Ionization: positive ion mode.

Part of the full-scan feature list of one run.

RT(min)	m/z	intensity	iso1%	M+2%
3.64	436.163	4.1e1	-	-
3.64	110.015	1.6e1	-	-
3.68	111.020	5.3e1	-	-
3.68	437.147	7.7e0	-	-
3.69	143.972	6.1e0	-	-
3.70	128.944	1.7e1	-	-
3.72	101.044	1.2e1	-	-
3.73	112.963	7.1e0	-	-
3.75	130.969	6.7e1	-	-
3.81	635.087	7.7e1	-	-
3.81	682.077	3.7e1	-	-
3.81	609.608	3.2e1	-	-
3.81	598.134	2.0e1	-	-
3.81	610.622	1.2e1	-	-
3.83	172.004	1.2e1	-	-
3.84	407.148	1.8e1	-	-
3.86	111.024	4.6e1	-	-
3.86	1162.303	5.8e1	-	-
3.86	113.967	3.0e1	-	-
3.87	598.118	1.2e1	-	-
3.90	592.594	2.7e1	-	-
3.91	330.560	3.5e1	-	-
3.95	516.161	4.2e1	-	-
3.96	114.977	9.1e0	-	-
3.96	154.962	6.1e0	-	-
3.97	139.029	1.7e1	-	-
3.99	119.053	6.1e0	-	-
4.00	113.968	3.7e1	-	-
4.01	234.945	7.1e0	-	-
4.01	175.034	3.0e0	-	-
4.02	113.962	3.3e1	-	-
4.02	156.978	1.4e1	-	-
4.03	157.998	2.9e1	-	-
4.05	437.230	2.1e1	-	-
4.06	659.099	4.5e1	-	-
4.08	566.688	5.6e1	-	-
4.08	435.011	2.3e1	-	-
4.10	361.068	4.7e1	-	-
4.12	471.088	6.6e1	-	-
4.12	549.145	2.1e1	-	-
4.13	128.957	3.1e1	-	-
4.13	158.003	2.6e1	-	-
4.15	774.208	7.1e1	-	-
4.16	593.080	3.0e1	-	-
4.16	171.999	1.3e1	-	-
4.18	900.085	6.8e0	-	-
4.19	112.018	2.2e1	-	-
4.19	130.010	1.0e1	-	-
4.20	131.970	7.1e0	-	-
4.22	634.200	2.4e1	-	-
4.23	139.027	1.2e1	-	-
4.24	141.961	5.0e1	-	-
4.24	182.992	1.5e1	-	-
4.25	154.985	1.8e1	-	-
4.26	142.974	7.1e0	-	-
4.28	341.125	1.5e1	-	-
4.29	365.083	4.7e1	-	-
4.29	154.996	1.4e1	-	-
4.30	156.966	1.7e1	-	-
4.30	101.049	8.9e0	-	-
4.35	111.023	6.8e1	-	-
4.35	156.973	1.7e1	-	-
4.39	197.084	4.8e1	-	-
4.40	113.963	3.3e1	-	-
4.41	811.062	6.2e1	-	-
4.41	597.156	2.9e1	-	-
4.45	185.001	1.3e1	-	-
4.46	113.967	3.6e1	-	-
4.46	149.933	5.5e0	-	-
4.48	581.164	1.3e1	-	-
4.49	579.161	4.4e1	-	-
4.49	128.956	3.9e1	-	-
4.49	236.923	8.3e0	-	-
4.51	130.969	8.0e1	-	-
4.52	111.519	9.1e0	-	-
4.53	715.120	5.4e1	-	-
4.54	169.985	1.5e1	-	-
4.54	171.987	1.0e1	-	-
4.54	199.995	7.1e0	-	-
4.55	139.031	1.8e1	-	-
4.56	211.097	9.1e0	-	-
4.57	156.972	1.6e1	-	-
4.57	117.916	4.1e0	-	-
4.58	609.132	1.2e1	-	-
4.59	114.980	9.9e0	-	-
4.60	158.008	3.5e1	-	-
4.61	130.005	1.6e1	-	-
4.61	100.503	1.0e1	-	-
4.64	369.127	3.4e1	-	-
4.65	186.960	6.2e1	-	-
4.65	131.973	4.1e0	-	-
4.68	540.203	1.1e1	-	-
4.68	147.051	7.3e1	-	-
4.68	788.187	3.0e1	-	-
4.68	128.949	2.8e1	-	-
4.68	200.995	5.7e0	-	-
4.70	113.966	4.7e1	-	-
4.70	112.019	2.6e1	-	-
4.73	141.963	5.7e1	-	-
4.73	210.930	5.1e0	-	-
4.74	110.019	3.2e1	-	-
4.75	655.201	3.7e1	-	-
4.75	100.517	8.9e0	-	-
4.75	111.512	6.5e0	-	-
4.78	159.984	1.3e1	-	-
4.79	114.971	1.0e1	-	-
4.79	112.013	2.9e1	-	-
4.79	139.013	9.1e0	-	-
4.81	111.022	8.1e1	-	-
4.82	156.968	1.7e1	-	-
4.84	130.971	8.3e1	-	-
4.86	826.167	4.4e1	-	-
4.86	796.085	2.0e1	-	-
4.87	332.083	4.3e1	-	-
4.88	777.178	1.2e1	-	-
4.88	515.110	1.2e1	-	-
4.89	177.059	3.2e1	-	-
4.89	774.881	3.0e1	-	-
4.89	625.141	1.4e1	-	-
4.90	649.070	1.8e1	-	-
4.90	130.016	1.3e1	-	-
4.92	234.940	7.1e0	-	-
4.93	184.971	1.3e1	-	-
4.96	111.978	9.1e0	-	-
4.97	567.167	4.2e1	-	-
4.97	495.119	2.6e1	-	-
4.98	577.147	7.3e1	-	-
5.00	671.178	7.0e1	-	-
5.00	802.181	1.1e1	-	-
5.01	113.963	3.7e1	-	-
5.01	114.979	1.2e1	-	-
5.02	695.224	7.1e0	-	-
5.05	661.194	5.6e1	-	-
5.05	189.075	9.4e0	-	-
5.06	545.175	1.5e1	-	-
5.06	596.240	1.2e1	-	-
5.06	172.973	7.4e0	-	-
5.09	130.009	1.4e1	-	-
5.10	113.969	4.1e1	-	-
5.10	169.988	1.8e1	-	-
5.12	141.959	4.5e1	-	-
5.14	317.018	6.7e1	-	-
5.14	393.163	4.1e1	-	-
5.14	112.017	3.5e1	-	-
5.15	569.174	4.4e1	-	-
5.15	787.203	4.1e1	-	-
5.16	186.963	7.9e1	-	-
5.17	801.223	7.9e1	-	-
5.17	156.968	1.9e1	-	-
5.17	149.957	1.2e1	-	-
5.17	117.939	7.6e0	-	-
5.18	773.163	3.4e1	-	-
5.19	182.985	1.9e1	-	-
5.20	111.521	9.1e0	-	-
5.21	655.226	1.1e1	-	-
5.22	158.004	2.7e1	-	-
5.23	503.223	2.8e1	-	-
5.24	186.955	6.7e1	-	-
5.24	354.095	5.2e1	-	-
5.28	102.032	9.1e0	-	-
5.28	115.964	1.2e1	-	-
5.29	110.015	1.8e1	-	-
5.29	595.059	9.4e0	-	-
5.30	637.034	7.6e0	-	-
5.32	829.194	8.3e1	-	-
5.37	236.935	1.2e1	-	-
5.37	413.241	5.1e0	-	-
5.38	200.996	1.4e1	-	-
5.38	101.039	7.1e0	-	-
5.39	102.017	1.5e1	-	-
5.39	157.040	5.7e0	-	-
5.41	113.964	5.2e1	-	-
5.41	158.008	2.9e1	-	-
5.41	112.969	1.1e1	-	-
5.42	111.020	8.3e1	-	-
5.42	835.247	1.6e1	-	-
5.45	110.020	3.2e1	-	-
5.47	171.993	3.1e1	-	-
5.47	236.170	9.1e0	-	-
5.47	114.968	7.7e0	-	-
5.48	491.102	1.7e1	-	-
5.49	173.000	7.1e0	-	-
5.53	588.041	1.2e1	-	-
5.55	110.021	3.7e1	-	-
5.56	141.962	5.2e1	-	-
5.56	111.988	1.1e1	-	-
5.58	102.509	6.1e0	-	-
5.59	801.212	4.6e1	-	-
5.60	171.997	2.5e1	-	-
5.61	101.038	4.1e0	-	-
5.61	139.982	1.4e1	-	-
5.62	129.047	6.1e0	-	-
5.63	169.973	1.2e1	-	-
5.66	182.988	2.1e1	-	-
5.68	102.012	1.2e1	-	-
5.69	128.955	4.3e1	-	-
5.69	111.517	1.2e1	-	-
5.71	186.961	7.2e1	-	-
5.71	140.998	5.1e0	-	-
5.72	711.185	7.1e1	-	-
5.72	158.004	3.6e1	-	-
5.72	139.989	9.0e0	-	-
5.73	159.959	1.9e1	-	-
5.74	111.984	1.5e1	-	-
5.74	129.038	6.1e0	-	-
5.76	110.017	4.0e1	-	-
5.77	113.015	8.1e0	-	-
5.78	213.145	1.3e1	-	-
5.78	102.028	1.2e1	-	-
5.79	157.025	7.1e0	-	-
5.80	412.048	7.3e1	-	-
5.81	139.981	1.4e1	-	-
5.82	157.995	2.1e1	-	-
5.83	110.017	2.7e1	-	-
5.84	182.974	2.1e1	-	-
5.85	102.096	9.1e0	-	-
5.86	159.965	2.2e1	-	-
5.88	113.966	5.0e1	-	-
5.88	116.975	3.0e0	-	-
5.89	130.966	8.3e1	-	-
5.89	143.953	1.2e1	-	-
5.89	165.010	6.5e0	-	-
5.90	111.515	1.1e1	-	-
5.90	143.035	1.0e1	-	-
5.90	112.522	9.1e0	-	-
5.91	100.507	2.3e1	-	-
5.91	101.045	1.1e1	-	-
5.91	113.011	9.1e0	-	-
5.93	186.960	8.7e1	-	-
5.93	158.001	2.9e1	-	-
5.94	102.021	1.2e1	-	-
5.96	112.014	5.8e1	-	-
5.97	110.016	3.1e1	-	-
5.98	172.964	7.4e0	-	-
6.00	112.019	4.4e1	-	-
6.00	159.967	2.2e1	-	-
6.02	185.982	5.1e0	-	-
6.03	109.019	5.1e0	-	-
6.03	129.059	5.1e0	-	-
6.04	149.957	2.3e1	-	-
6.05	139.029	9.2e0	-	-
6.06	130.000	9.1e0	-	-
6.08	172.004	1.8e1	-	-
6.11	169.972	1.9e1	-	-
6.12	129.042	1.1e1	-	-
6.13	128.958	4.3e1	-	-
6.13	111.519	1.1e1	-	-
6.14	113.015	7.4e0	-	-
6.15	100.513	1.6e1	-	-
6.15	111.979	1.2e1	-	-
6.16	112.015	3.6e1	-	-
6.18	186.961	8.2e1	-	-
6.18	110.017	3.8e1	-	-
6.18	111.524	1.4e1	-	-
6.20	223.984	9.1e0	-	-
6.21	100.508	2.1e1	-	-
6.23	111.984	1.2e1	-	-
6.23	157.029	6.1e0	-	-
6.24	102.029	1.7e1	-	-
6.24	199.988	1.4e1	-	-
6.25	128.951	4.1e1	-	-
6.25	253.168	7.1e0	-	-
6.25	145.968	6.2e0	-	-
6.26	112.011	4.2e1	-	-
6.27	179.148	5.6e1	-	-
6.27	110.021	3.6e1	-	-
6.27	161.133	1.5e1	-	-
6.27	149.945	1.2e1	-	-
6.28	452.248	3.5e1	-	-
6.29	115.964	1.0e1	-	-
6.30	112.016	5.0e1	-	-
6.31	129.999	1.3e1	-	-
6.31	102.012	9.2e0	-	-
6.32	128.964	2.8e1	-	-
6.32	200.996	1.0e1	-	-
6.32	140.992	9.2e0	-	-
6.34	111.977	1.0e1	-	-
6.34	112.513	7.1e0	-	-
6.34	117.953	6.1e0	-	-
6.35	475.114	1.5e1	-	-
6.35	165.981	1.0e1	-	-
6.37	159.961	2.3e1	-	-
6.37	169.963	1.2e1	-	-
6.41	114.972	1.0e1	-	-
6.41	187.952	1.0e1	-	-
6.41	102.011	6.1e0	-	-
6.43	102.086	7.1e0	-	-
6.44	117.944	7.5e0	-	-
6.45	128.954	4.6e1	-	-
6.45	101.043	8.1e0	-	-
6.46	241.885	2.1e1	-	-
6.47	100.512	1.8e1	-	-
6.47	1461.581	5.1e0	-	-
6.49	110.022	3.9e1	-	-
6.49	111.985	1.2e1	-	-
6.49	140.961	7.0e0	-	-
6.49	731.209	6.1e0	-	-
6.50	186.961	8.1e1	-	-
6.50	113.966	5.0e1	-	-
6.50	140.997	8.2e0	-	-
6.53	111.524	1.5e1	-	-
6.55	113.968	5.3e1	-	-
6.57	176.954	5.2e0	-	-
6.57	119.052	5.1e0	-	-
6.58	149.963	1.4e1	-	-
6.59	137.966	5.1e0	-	-
6.60	111.983	1.7e1	-	-
6.62	110.018	3.6e1	-	-
6.62	101.043	1.5e1	-	-
6.65	141.962	5.5e1	-	-
6.65	159.975	2.3e1	-	-
6.65	114.973	1.7e1	-	-
6.65	801.281	1.1e1	-	-
6.65	129.999	9.1e0	-	-
6.65	112.016	5.4e1	-	-
6.65	142.967	1.1e1	-	-
6.66	119.057	8.2e0	-	-
6.66	115.955	8.1e0	-	-
6.67	130.009	1.3e1	-	-
6.71	158.003	3.9e1	-	-
6.71	100.007	7.1e0	-	-
6.72	128.956	4.2e1	-	-
6.72	112.520	9.6e0	-	-
6.72	647.262	6.1e0	-	-
6.73	113.963	5.1e1	-	-
6.73	101.084	5.1e0	-	-
6.74	153.971	7.5e0	-	-
6.75	128.952	4.6e1	-	-
6.75	111.980	1.4e1	-	-
6.76	199.983	1.3e1	-	-
6.76	125.976	6.1e0	-	-
6.78	160.970	9.1e0	-	-
6.79	101.047	1.3e1	-	-
6.79	117.931	7.1e0	-	-
6.80	184.991	2.9e1	-	-
6.80	102.020	1.7e1	-	-
6.81	101.076	3.3e0	-	-
6.83	112.018	5.9e1	-	-
6.84	147.972	7.5e0	-	-
6.86	153.974	1.1e1	-	-
6.87	115.961	7.8e0	-	-
6.88	139.027	2.1e1	-	-
6.88	236.942	1.4e1	-	-
6.90	113.966	5.3e1	-	-
6.91	114.969	9.1e0	-	-
6.91	113.012	6.1e0	-	-
6.93	182.982	2.7e1	-	-
6.94	112.956	1.0e1	-	-
6.94	111.974	9.6e0	-	-
6.95	128.954	5.1e1	-	-
6.95	102.037	1.2e1	-	-
6.96	236.948	1.1e1	-	-
6.97	130.005	1.2e1	-	-
6.99	129.049	1.0e1	-	-
7.00	113.964	4.6e1	-	-
7.01	171.995	3.2e1	-	-
7.01	158.008	3.0e1	-	-
7.01	117.938	6.7e0	-	-
7.03	100.506	1.6e1	-	-
7.03	113.016	1.4e1	-	-
7.04	110.020	3.9e1	-	-
7.04	208.938	7.1e0	-	-
7.07	156.969	2.8e1	-	-
7.09	141.964	6.6e1	-	-
7.11	119.053	5.1e0	-	-
7.12	140.999	1.2e1	-	-
7.14	110.022	3.9e1	-	-
7.14	102.011	1.0e1	-	-
7.14	143.040	5.1e0	-	-
7.17	145.947	2.4e1	-	-
7.18	130.001	1.9e1	-	-
7.19	275.200	6.1e0	-	-
7.20	110.019	3.8e1	-	-
7.20	145.924	1.1e1	-	-
7.20	128.957	4.8e1	-	-
7.21	304.862	4.1e0	-	-
7.23	130.011	1.4e1	-	-
7.23	157.045	7.3e0	-	-
7.23	131.963	6.1e0	-	-
7.24	143.961	1.5e1	-	-
7.24	113.016	1.1e1	-	-
7.24	287.871	5.1e0	-	-
7.25	140.996	1.2e1	-	-
7.25	208.945	9.8e0	-	-
7.25	165.975	7.1e0	-	-
7.25	114.016	4.8e0	-	-
7.26	149.953	1.7e1	-	-
7.26	320.001	1.5e1	-	-
7.26	147.050	6.1e0	-	-
7.27	102.027	1.3e1	-	-
7.28	111.523	1.6e1	-	-
7.30	128.954	4.7e1	-	-
7.31	165.995	1.2e1	-	-
7.31	113.965	5.1e1	-	-
7.31	139.990	1.2e1	-	-
7.33	113.029	6.1e0	-	-
7.33	176.974	5.1e0	-	-
7.35	145.973	5.2e0	-	-
7.36	158.010	2.8e1	-	-
7.36	101.037	7.1e0	-	-
